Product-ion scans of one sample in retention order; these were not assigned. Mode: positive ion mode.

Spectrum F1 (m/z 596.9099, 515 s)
166.0888 [100]; 365.1039 [66]

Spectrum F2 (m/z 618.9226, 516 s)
184.0796 [6]; 289.9449 [6]; 291.9387 [7]; 331.9558 [9]; 351.9584 [15]; 393.9708 [25]; 395.9633 [8]; 413.9781 [16]; 415.9667 [11]; 455.9853 [17]; 457.9815 [13]; 475.9959 [24]; 477.9876 [44]; 540.0066 [100]; 558.0167 [26]; 559.0189 [6]

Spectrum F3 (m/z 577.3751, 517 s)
577.3722 [100]

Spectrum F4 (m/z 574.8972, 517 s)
133.0858 [83]; 135.0030 [71]; 177.1126 [76]; 505.3386 [100]

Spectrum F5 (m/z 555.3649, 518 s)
166.0941 [3]; 377.2205 [3]; 553.2556 [3]; 555.3609 [100]

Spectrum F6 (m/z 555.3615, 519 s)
166.0890 [5]; 553.2514 [13]; 555.3591 [100]

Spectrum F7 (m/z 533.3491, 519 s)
89.0616 [7]; 133.0888 [3]; 377.2248 [4]; 533.3492 [100]

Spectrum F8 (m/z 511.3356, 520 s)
177.1159 [4]; 511.3347 [100]

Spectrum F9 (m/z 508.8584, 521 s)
133.0843 [100]

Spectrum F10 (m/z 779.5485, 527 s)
365.1046 [2]; 779.5495 [100]

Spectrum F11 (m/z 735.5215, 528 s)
735.5242 [100]

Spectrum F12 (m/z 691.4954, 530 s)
184.0723 [7]; 691.4965 [100]

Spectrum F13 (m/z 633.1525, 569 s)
287.0089 [3]; 299.0761 [3]; 300.0607 [3]; 301.0611 [4]; 357.0696 [8]; 373.0986 [2]; 633.1505 [100]

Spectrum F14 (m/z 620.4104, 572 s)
289.9438 [8]; 290.9229 [4]; 331.9538 [11]; 351.9577 [8]; 352.9441 [5]; 353.9548 [8]; 365.1014 [6]; 371.9649 [4]; 391.9740 [4]; 393.9695 [25]; 411.9860 [4]; 413.9771 [13]; 415.9709 [17]; 455.9890 [22]; 457.9836 [7]; 475.9936 [25]; 477.9888 [38]; 540.0065 [100]; 541.0109 [17]; 558.0141 [39]; 559.0165 [5]; 620.4074 [38]

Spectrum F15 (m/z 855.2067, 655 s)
295.8986 [3]; 356.0746 [3]; 358.0703 [3]; 365.1086 [4]; 855.2059 [100]

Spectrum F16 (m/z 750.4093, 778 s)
135.0005 [6]; 152.9647 [5]; 295.8958 [5]; 317.8786 [6]; 368.9482 [8]; 709.3812 [100]; 710.3840 [51]; 711.3762 [53]; 712.3855 [19]; 713.3943 [5]

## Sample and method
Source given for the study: food metagenome
Mass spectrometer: maXis
Sample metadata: material: yogurt; method: C18 reversed-phase UHPLC, maXis Impact, positive mode; extract: ethanol
Dataset: Sytem wide MS class 2018 FoodOmics - Full
